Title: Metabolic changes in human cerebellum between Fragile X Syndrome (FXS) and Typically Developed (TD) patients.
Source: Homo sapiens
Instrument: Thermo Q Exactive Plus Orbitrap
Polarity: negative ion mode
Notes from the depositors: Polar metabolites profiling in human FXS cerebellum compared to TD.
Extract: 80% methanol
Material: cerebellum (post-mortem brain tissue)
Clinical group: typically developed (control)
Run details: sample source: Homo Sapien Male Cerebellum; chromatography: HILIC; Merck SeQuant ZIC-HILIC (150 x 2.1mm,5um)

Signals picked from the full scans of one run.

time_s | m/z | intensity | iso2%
5 | 107.035 | 2.1e5 | -
5 | 150.066 | 1.1e5 | -
7 | 148.051 | 1.3e5 | -
7 | 171.067 | 1.2e5 | -
7 | 157.051 | 1.2e5 | -
7 | 159.067 | 9.7e4 | -
7 | 122.035 | 9.0e4 | -
7 | 133.051 | 7.8e4 | -
7 | 189.077 | 6.4e4 | -
7 | 95.024 | 5.2e4 | -
7 | 213.089 | 4.7e4 | -
7 | 123.019 | 3.4e4 | -
7 | 96.055 | 3.1e4 | -
7 | 116.024 | 3.0e4 | -
7 | 146.035 | 3.0e4 | -
7 | 228.089 | 2.7e4 | -
7 | 225.089 | 2.6e4 | -
7 | 162.077 | 2.5e4 | -
8 | 91.029 | 1.9e5 | -
8 | 134.035 | 1.6e5 | -
8 | 82.028 | 1.5e5 | -
8 | 136.051 | 1.4e5 | -
8 | 92.024 | 1.4e5 | -
8 | 120.056 | 1.3e5 | -
8 | 123.055 | 1.2e5 | -
8 | 82.040 | 1.1e5 | -
8 | 186.078 | 1.1e5 | -
8 | 105.045 | 1.0e5 | -
8 | 130.040 | 1.0e5 | -
8 | 163.062 | 9.5e4 | -
8 | 124.050 | 8.9e4 | -
8 | 86.023 | 8.8e4 | -
8 | 99.019 | 8.8e4 | -
8 | 118.040 | 8.3e4 | -
8 | 111.055 | 8.0e4 | -
8 | 114.018 | 8.0e4 | -
8 | 121.051 | 7.2e4 | -
8 | 108.019 | 6.2e4 | -
8 | 125.034 | 6.1e4 | -
8 | 111.019 | 5.6e4 | -
8 | 93.008 | 5.1e4 | -
8 | 177.077 | 5.1e4 | -
8 | 152.045 | 4.8e4 | -
8 | 146.071 | 4.7e4 | -
8 | 97.039 | 4.5e4 | -
8 | 161.046 | 4.2e4 | -
8 | 173.046 | 3.9e4 | -
8 | 202.073 | 3.9e4 | -
8 | 210.078 | 3.3e4 | -
8 | 135.055 | 3.0e4 | -
8 | 150.030 | 3.0e4 | -
8 | 190.073 | 2.8e4 | -
8 | 230.104 | 2.5e4 | -
16 | 84.008 | 1.8e5 | -
16 | 96.968 | 2.9e4 | -
17 | 134.894 | 1.9e5 | -
20 | 187.061 | 3.1e4 | -
21 | 99.019 | 8.0e4 | -
21 | 131.035 | 7.4e4 | -
21 | 122.035 | 6.8e4 | -
21 | 111.055 | 5.5e4 | -
21 | 124.050 | 4.6e4 | -
21 | 108.019 | 4.6e4 | -
21 | 149.046 | 2.9e4 | -
21 | 113.034 | 2.5e4 | -
27 | 225.089 | 2.8e4 | -
27 | 166.061 | 2.8e4 | -
29 | 145.051 | 2.1e5 | -
29 | 75.007 | 1.6e5 | -
29 | 91.029 | 1.3e5 | -
29 | 131.035 | 1.2e5 | -
29 | 148.051 | 1.1e5 | -
29 | 120.056 | 1.1e5 | -
29 | 134.035 | 1.1e5 | -
29 | 136.051 | 9.9e4 | -
29 | 157.051 | 9.7e4 | -
29 | 171.067 | 9.6e4 | -
29 | 130.040 | 9.5e4 | -
29 | 92.024 | 8.5e4 | -
29 | 150.066 | 8.4e4 | -
29 | 186.078 | 7.9e4 | -
29 | 105.045 | 7.9e4 | -
29 | 118.040 | 7.5e4 | -
29 | 159.067 | 7.4e4 | -
29 | 163.062 | 7.3e4 | -
29 | 133.051 | 7.1e4 | -
29 | 124.050 | 6.7e4 | -
29 | 175.062 | 6.5e4 | -
29 | 122.035 | 6.4e4 | -
29 | 107.024 | 5.3e4 | -
29 | 121.051 | 5.2e4 | -
29 | 187.062 | 5.2e4 | -
29 | 189.077 | 4.1e4 | -
29 | 198.078 | 4.1e4 | -
29 | 177.077 | 4.0e4 | -
29 | 184.062 | 3.3e4 | -
29 | 138.066 | 3.2e4 | -
29 | 161.045 | 3.1e4 | -
29 | 96.055 | 2.9e4 | -
29 | 200.094 | 2.9e4 | -
